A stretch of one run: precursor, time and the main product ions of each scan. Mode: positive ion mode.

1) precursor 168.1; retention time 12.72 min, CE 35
151.1 999

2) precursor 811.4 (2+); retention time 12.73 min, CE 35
665.9 82
666.6 121
680.2 538
680.9 206
722.7 147
723.6 36
728.1 54
736.7 999
737.4 287
788.4 233
793.6 105
995.4 38
1065.4 60
1066.4 83
1164.5 97
1165.5 189
1166.6 63
1222.5 84

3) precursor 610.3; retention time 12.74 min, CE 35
195.1 195
196.2 60
236.2 85
365.2 76
366.2 136
368.2 95
369.2 101
397.3 619
398.3 994
435.2 41
436.2 97
437.2 128
448.2 737
449.2 999
577.2 82
578.3 440
592.3 44
593.3 48

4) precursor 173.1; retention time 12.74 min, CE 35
59.3 285
69.3 162
99.2 389
114.5 146
115.2 166
117.3 274
127.1 410
129.0 140
130.3 338
131.2 456
132.2 849
145.2 330
150.2 305
152.5 599
155.1 999
156.2 707
161.0 126
164.2 301

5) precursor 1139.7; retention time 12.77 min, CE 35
1010.6 55
1053.5 28
1081.6 999
1082.5 27
1111.6 24
1121.6 464

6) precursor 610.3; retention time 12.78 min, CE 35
195.1 167
196.1 60
236.2 78
237.2 44
365.2 104
366.2 116
368.1 102
369.2 78
397.2 693
398.2 999
436.3 134
437.3 103
448.2 799
449.3 845
577.2 109
578.3 363
592.3 42
593.3 37

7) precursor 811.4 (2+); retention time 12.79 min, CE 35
666.1 150
667.0 39
680.2 418
680.9 204
723.0 165
727.8 59
736.8 999
737.5 342
788.5 212
793.7 120
995.5 56
1065.5 63
1066.4 62
1164.5 95
1165.5 187
1166.7 48
1221.5 39
1222.5 98

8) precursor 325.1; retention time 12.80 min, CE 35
118.2 21
145.2 999
163.2 101
268.2 281
269.3 62

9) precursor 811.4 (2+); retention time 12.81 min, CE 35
666.1 108
667.0 48
679.8 114
680.4 560
722.8 93
723.6 80
727.7 37
736.3 154
737.0 999
788.5 207
793.5 113
1065.9 41
1066.5 60
1164.4 79
1165.5 191
1166.6 45
1221.6 39
1222.6 116

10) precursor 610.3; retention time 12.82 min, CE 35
195.1 150
196.1 58
236.2 79
365.2 86
366.2 126
368.2 86
369.2 104
397.2 748
398.2 953
435.3 32
436.2 117
437.2 124
448.2 657
449.2 999
577.3 75
578.3 279
592.3 41
593.3 40

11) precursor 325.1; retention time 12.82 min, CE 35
145.2 999
163.2 102
268.2 547
269.2 110

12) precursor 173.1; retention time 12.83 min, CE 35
59.3 106
69.3 122
77.4 67
99.2 120
117.3 105
127.2 146
130.3 187
131.3 212
132.2 660
145.3 175
150.2 126
152.2 999
152.8 177
155.1 682
156.2 327
160.3 76
161.0 105
164.1 132

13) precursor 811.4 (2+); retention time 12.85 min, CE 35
666.2 152
671.8 43
680.3 581
722.8 138
723.5 33
727.7 43
736.4 150
737.0 999
788.2 151
789.0 80
793.7 75
1065.4 38
1066.5 70
1164.6 76
1165.6 189
1166.7 45
1221.8 47
1222.6 65

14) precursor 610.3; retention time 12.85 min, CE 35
195.1 162
196.1 55
236.2 69
237.2 51
365.2 90
366.3 150
368.2 82
369.3 111
397.2 661
398.3 999
436.2 87
437.2 147
448.2 690
449.2 922
577.2 60
578.2 350
592.2 33
593.3 50

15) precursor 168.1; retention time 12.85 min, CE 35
151.1 999

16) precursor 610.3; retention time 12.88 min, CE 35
195.1 178
196.2 54
224.1 37
236.2 89
237.3 60
365.2 108
366.3 114
368.2 90
369.3 75
397.2 991
398.2 817
436.2 118
437.2 123
448.2 999
449.3 845
577.2 135
578.2 348
592.3 50

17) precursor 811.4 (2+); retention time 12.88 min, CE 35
666.1 146
666.9 45
680.2 542
681.0 139
722.8 153
723.5 52
728.4 46
736.7 999
737.5 269
788.4 240
793.2 45
794.0 80
1065.4 49
1066.5 67
1164.5 88
1165.5 196
1166.6 62
1222.5 96

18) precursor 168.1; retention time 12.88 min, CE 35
151.1 999

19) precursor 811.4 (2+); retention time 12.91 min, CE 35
456.3 30
666.3 138
666.9 36
680.4 613
722.9 147
728.1 47
736.3 120
737.0 999
737.8 36
788.4 226
793.7 119
994.6 37
1065.5 49
1066.6 63
1164.7 83
1165.5 159
1166.5 69
1222.6 92

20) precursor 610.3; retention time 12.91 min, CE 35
195.2 163
196.2 54
224.2 32
236.2 80
365.1 62
366.1 127
368.0 50
369.3 115
397.2 447
398.2 999
435.1 33
436.2 70
437.2 100
448.2 533
449.2 959
578.2 344
592.4 42
593.3 41

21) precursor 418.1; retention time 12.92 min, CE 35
134.2 75
136.3 34
151.4 20
152.2 157
170.1 291
332.1 298
338.2 87
356.1 466
374.2 999
400.1 634

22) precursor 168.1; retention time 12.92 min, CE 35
151.1 999

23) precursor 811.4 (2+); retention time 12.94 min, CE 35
666.2 149
680.2 577
680.9 139
722.9 190
727.8 57
736.8 999
737.5 330
788.3 107
789.1 105
793.5 106
995.5 37
1065.3 54
1066.5 85
1164.4 87
1165.5 194
1166.6 68
1221.6 40
1222.5 86

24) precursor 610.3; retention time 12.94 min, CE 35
195.1 168
196.2 50
236.2 84
237.3 29
365.1 86
366.2 139
368.3 85
369.3 88
381.4 34
397.2 625
398.2 873
436.0 144
437.2 125
448.2 655
449.2 999
577.4 69
578.3 335
593.3 34

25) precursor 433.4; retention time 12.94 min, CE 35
150.4 29
199.3 999
253.1 27
271.0 65
300.2 22
314.1 83
335.2 28
389.2 391
391.3 45
395.4 27
396.7 56
399.2 80
414.8 31
415.4 66
424.1 87

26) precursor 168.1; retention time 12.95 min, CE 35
151.2 999

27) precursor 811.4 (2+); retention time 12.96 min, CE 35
666.2 129
680.2 471
680.9 162
722.8 143
727.6 45
728.4 47
736.7 999
737.4 225
788.2 206
788.9 57
793.6 123
1065.5 45
1066.5 70
1164.5 91
1165.5 194
1166.6 56
1221.6 46
1222.6 81

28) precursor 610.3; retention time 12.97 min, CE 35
195.2 149
196.2 71
236.2 75
237.3 42
365.3 84
366.2 154
368.2 74
369.3 103
397.2 579
398.2 927
435.3 31
436.2 88
437.2 120
448.2 608
449.2 999
577.2 53
578.3 359
592.3 30

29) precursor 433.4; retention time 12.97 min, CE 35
182.3 33
199.3 999
209.1 24
219.0 21
271.1 51
292.7 23
314.1 90
371.3 21
387.3 23
389.1 502
390.2 22
397.3 25
399.0 89
415.2 52
421.3 26
424.6 34

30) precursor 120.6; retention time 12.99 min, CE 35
63.6 55
69.2 40
74.3 163
76.5 123
77.4 59
85.4 30
91.6 231
92.4 526
93.4 297
99.7 999
100.4 149
102.3 136
103.2 127
104.0 92
108.6 120
111.5 280
112.3 45

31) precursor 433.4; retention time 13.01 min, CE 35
150.3 37
182.4 30
199.3 999
209.1 20
227.1 25
271.0 70
277.0 22
314.3 93
361.0 34
373.1 35
387.3 35
389.2 426
399.0 43
410.5 23
415.1 64
424.3 32
425.3 47

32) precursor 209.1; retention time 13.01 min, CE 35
131.2 71
137.3 108
151.3 141
162.5 98
163.2 446
165.5 252
166.2 74
167.3 127
177.2 716
178.4 75
179.4 105
180.3 112
181.1 213
186.4 199
191.2 999
192.4 138
193.1 412
199.7 149

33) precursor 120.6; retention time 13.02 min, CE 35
55.2 32
73.6 39
74.6 396
75.9 32
77.4 121
86.0 119
89.8 129
91.0 276
92.2 699
93.2 319
98.6 72
99.7 999
100.4 505
102.1 278
105.5 39
108.4 432
109.3 33
111.3 756

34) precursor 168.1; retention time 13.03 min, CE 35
151.2 999

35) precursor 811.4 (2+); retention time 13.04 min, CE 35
665.9 55
666.5 67
680.2 398
681.0 128
722.8 107
723.4 41
727.9 55
736.9 999
737.8 35
788.4 172
793.6 67
802.0 34
1065.4 30
1066.5 77
1164.6 75
1165.6 133
1166.6 36
1222.6 62

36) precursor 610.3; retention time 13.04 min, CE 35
195.1 152
196.1 52
236.1 56
237.2 39
365.2 91
366.3 115
368.3 94
369.3 113
397.3 506
398.3 898
414.3 30
436.3 68
437.3 101
448.2 456
449.2 999
578.3 291
592.3 59
593.3 48

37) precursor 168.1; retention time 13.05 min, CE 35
151.2 999

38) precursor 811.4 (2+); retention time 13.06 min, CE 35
665.7 44
666.5 156
680.2 424
680.9 176
722.9 125
727.7 51
728.5 31
736.8 999
737.5 305
788.5 192
793.4 63
794.2 46
995.4 31
1066.5 61
1164.4 82
1165.5 202
1166.6 62
1222.6 84

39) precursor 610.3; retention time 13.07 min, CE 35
195.1 160
196.1 38
236.2 60
237.3 48
365.2 66
366.2 134
368.3 66
369.3 76
397.2 592
398.2 935
435.5 37
436.2 54
437.2 107
448.1 580
449.2 999
577.1 43
578.2 334
592.1 46

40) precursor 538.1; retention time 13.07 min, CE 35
231.1 74
306.0 134
317.1 60
334.0 999
409.0 619
520.1 99

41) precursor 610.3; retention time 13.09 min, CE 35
195.2 173
196.2 41
224.0 37
236.2 83
365.2 95
366.3 140
368.2 97
369.2 76
397.2 760
398.2 949
435.4 36
436.2 120
437.2 120
448.2 804
449.2 999
577.3 111
578.3 330
592.3 47

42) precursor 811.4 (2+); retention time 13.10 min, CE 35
666.2 144
667.0 49
680.1 485
680.9 116
722.4 50
723.1 154
728.4 47
736.7 999
737.4 265
788.6 194
793.6 74
1065.5 54
1066.5 66
1164.7 114
1165.5 181
1166.5 45
1221.6 41
1222.5 70

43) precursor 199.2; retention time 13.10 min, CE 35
60.3 74
72.4 234
89.2 139
97.2 53
113.2 150
114.3 552
128.2 999
131.2 100
139.2 136
182.2 865

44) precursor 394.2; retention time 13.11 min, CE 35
168.2 24
179.1 26
197.2 60
291.1 21
318.9 999
329.9 21
358.2 29
376.2 80
384.7 34

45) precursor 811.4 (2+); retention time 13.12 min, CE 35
666.4 215
680.4 627
723.0 192
727.8 53
728.6 32
736.8 999
737.4 319
788.5 196
793.7 89
801.9 32
995.5 38
1065.3 43
1066.5 102
1164.5 129
1165.4 192
1166.5 61
1221.6 41
1222.6 96

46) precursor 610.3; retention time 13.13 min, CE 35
192.2 30
195.1 177
196.2 42
236.3 77
237.2 32
365.2 132
366.3 124
368.3 120
369.3 82
397.3 916
398.2 910
436.0 167
437.2 110
448.2 999
449.2 899
577.3 168
578.2 306
592.3 40

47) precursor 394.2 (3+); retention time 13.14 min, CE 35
179.0 26
291.3 25
319.1 999
376.0 49

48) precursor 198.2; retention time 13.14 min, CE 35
69.3 406
72.3 193
81.3 337
83.3 999
93.3 345
95.3 348
97.3 819
100.2 272
107.3 524
109.3 205
111.3 272
114.2 256
121.3 487
125.3 164
128.2 243
152.2 147
180.3 377
181.2 185

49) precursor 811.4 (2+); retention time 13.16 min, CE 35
308.3 39
666.1 145
667.0 38
680.3 643
680.9 185
722.9 226
728.1 92
736.8 999
737.5 330
788.5 250
793.6 154
794.5 38
1065.6 57
1066.5 80
1164.6 110
1165.5 181
1166.5 63
1222.5 90

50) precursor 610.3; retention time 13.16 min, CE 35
195.2 135
196.2 57
236.1 68
354.2 40
365.1 62
366.3 114
368.4 94
369.3 95
381.2 28
397.2 446
398.2 987
435.3 38
436.2 77
437.2 135
448.3 471
449.2 999
578.2 352
592.1 44

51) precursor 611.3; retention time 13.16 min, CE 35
195.3 54
196.2 90
365.3 51
366.2 71
367.2 96
369.3 57
397.2 371
398.2 656
399.3 865
436.3 50
437.2 94
438.1 111
448.2 197
449.2 699
450.3 999
578.5 79
579.3 446
593.2 69

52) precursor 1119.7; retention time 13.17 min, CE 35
664.1 972
857.3 999
1075.1 753
1101.3 436

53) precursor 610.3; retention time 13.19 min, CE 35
195.2 136
196.2 58
236.3 75
237.2 40
365.3 81
366.2 111
368.1 79
369.2 100
397.2 457
398.2 999
435.3 32
436.2 80
437.2 107
448.2 566
449.2 921
577.5 64
578.4 329
592.2 61

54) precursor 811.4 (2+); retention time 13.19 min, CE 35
666.2 126
667.0 30
679.8 136
680.5 404
722.9 140
736.9 999
737.9 38
788.3 115
789.0 68
793.5 95
802.3 31
995.5 32
1065.4 49
1066.5 58
1164.5 50
1165.5 116
1166.5 47
1222.6 77

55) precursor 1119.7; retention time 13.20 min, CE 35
836.9 391
1013.9 999

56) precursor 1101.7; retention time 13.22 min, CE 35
339.2 57
456.3 45
485.0 101
486.1 119
504.3 77
536.3 120
607.3 91
647.4 152
648.2 316
665.2 576
666.3 999
731.1 83
746.5 56
892.6 58
893.4 54
989.6 116
1044.2 270
1084.5 505

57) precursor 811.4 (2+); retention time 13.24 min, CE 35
666.1 136
679.8 165
680.5 444
722.9 112
727.9 33
736.9 999
737.9 38
788.3 169
789.0 51
793.6 84
994.5 35
1065.5 45
1066.4 66
1164.4 100
1165.5 140
1166.6 60
1221.6 36
1222.6 63

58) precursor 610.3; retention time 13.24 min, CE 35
195.2 151
196.2 56
236.1 70
365.3 80
366.2 113
368.2 96
369.3 105
397.3 644
398.2 999
434.2 33
435.5 44
436.1 68
437.2 104
448.2 712
449.3 922
577.5 120
578.4 289
592.3 44

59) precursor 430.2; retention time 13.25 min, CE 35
173.2 156
185.1 149
215.1 907
232.5 587
233.1 852
250.2 341
250.8 468
252.1 178
258.2 178
258.8 112
262.8 106
280.6 310
294.8 258
393.6 206
394.4 999
412.0 595
412.8 312
420.8 805

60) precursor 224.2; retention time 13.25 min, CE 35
165.1 64
178.4 28
183.1 130
196.4 22
201.0 29
207.2 999
208.2 46
213.1 48
215.0 64
215.7 53

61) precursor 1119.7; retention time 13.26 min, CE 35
998.9 642
1004.9 999
1037.7 220

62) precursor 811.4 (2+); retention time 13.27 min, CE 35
666.3 111
666.9 51
680.3 732
722.9 180
727.8 52
728.7 44
736.7 999
737.5 346
788.4 222
793.7 110
995.5 33
1065.4 37
1066.5 92
1164.7 90
1165.6 179
1166.5 59
1221.7 37
1222.5 97

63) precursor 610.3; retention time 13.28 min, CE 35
195.2 176
196.3 60
236.2 80
237.3 37
365.2 96
366.3 129
368.2 98
369.1 97
397.2 739
398.2 981
436.2 99
437.3 131
448.2 755
449.2 999
577.3 99
578.2 329
592.2 55
593.3 38

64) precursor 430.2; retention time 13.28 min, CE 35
173.1 245
215.1 332
218.2 118
232.4 396
233.0 577
250.5 852
252.0 214
279.5 199
280.6 285
283.2 161
294.7 142
393.5 227
394.6 999
400.4 121
411.3 149
412.1 518
412.8 271
420.8 938

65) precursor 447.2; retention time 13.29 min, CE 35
167.1 50
178.2 63
193.2 57
195.1 709
221.1 92
262.2 22
310.2 79
340.2 296
358.1 616
429.2 999

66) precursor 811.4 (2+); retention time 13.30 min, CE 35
666.1 143
679.8 270
680.5 349
722.7 130
736.6 999
737.4 221
788.1 163
788.9 52
793.2 57
793.8 55
994.4 38
1065.5 65
1066.5 51
1164.5 129
1165.5 134
1166.6 42
1221.6 63
1222.5 61

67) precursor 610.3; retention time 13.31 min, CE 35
195.1 165
196.2 82
224.2 44
236.3 90
237.3 39
365.2 74
366.3 110
368.1 55
369.2 113
397.2 505
398.2 954
435.2 44
436.2 88
437.1 125
448.2 602
449.2 999
577.5 56
578.4 339

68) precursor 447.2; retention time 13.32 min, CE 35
150.2 30
167.2 39
178.1 26
193.2 65
195.2 703
221.0 117
253.2 31
261.0 21
262.1 64
310.2 99
340.2 366
358.2 673
424.9 26
429.2 999

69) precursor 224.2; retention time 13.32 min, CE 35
74.2 31
121.4 33
140.3 23
152.1 37
154.1 49
165.2 57
166.9 25
178.0 62
178.8 28
180.7 28
181.6 39
183.0 264
188.1 23
200.9 31
206.4 127
207.2 999
208.2 46
215.1 71

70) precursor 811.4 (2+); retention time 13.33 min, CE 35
665.7 48
666.5 135
680.3 545
680.9 122
723.1 213
727.8 52
736.8 999
737.5 295
788.3 197
789.0 59
793.2 81
793.9 72
995.4 48
1066.4 72
1164.7 118
1165.5 193
1166.5 57
1222.5 83

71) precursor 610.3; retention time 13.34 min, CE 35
195.1 143
196.2 74
236.1 47
237.2 40
337.3 32
365.2 84
366.3 94
368.2 70
369.2 87
397.2 485
398.2 917
414.2 31
436.2 83
437.2 128
448.2 488
449.2 999
578.2 374
592.6 40

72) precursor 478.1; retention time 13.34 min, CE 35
145.1 35
153.2 102
177.2 309
195.2 999
284.2 350
315.3 131
316.0 766
339.0 114
356.8 91
459.1 22
460.1 91

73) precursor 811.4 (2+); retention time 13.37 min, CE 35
308.1 45
666.2 144
666.9 53
680.4 646
722.8 144
723.6 45
728.1 73
736.8 999
737.4 263
788.3 180
789.0 96
793.6 118
1065.5 49
1066.5 82
1164.5 85
1165.5 220
1166.5 62
1222.5 93

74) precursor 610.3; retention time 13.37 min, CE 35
195.1 178
196.1 67
236.2 70
365.1 101
366.3 127
368.2 78
369.2 86
397.2 659
398.2 999
435.4 39
436.2 89
437.2 110
448.2 760
449.2 828
577.4 62
578.3 310
592.2 48
593.1 35

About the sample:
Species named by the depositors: Spinacia oleracea
Instrument: LTQ-FT (Thermo Fisher Scientific)
Sample: cultivar: Nihon; organism: Spinacia oleracea; tissue: leaf
Data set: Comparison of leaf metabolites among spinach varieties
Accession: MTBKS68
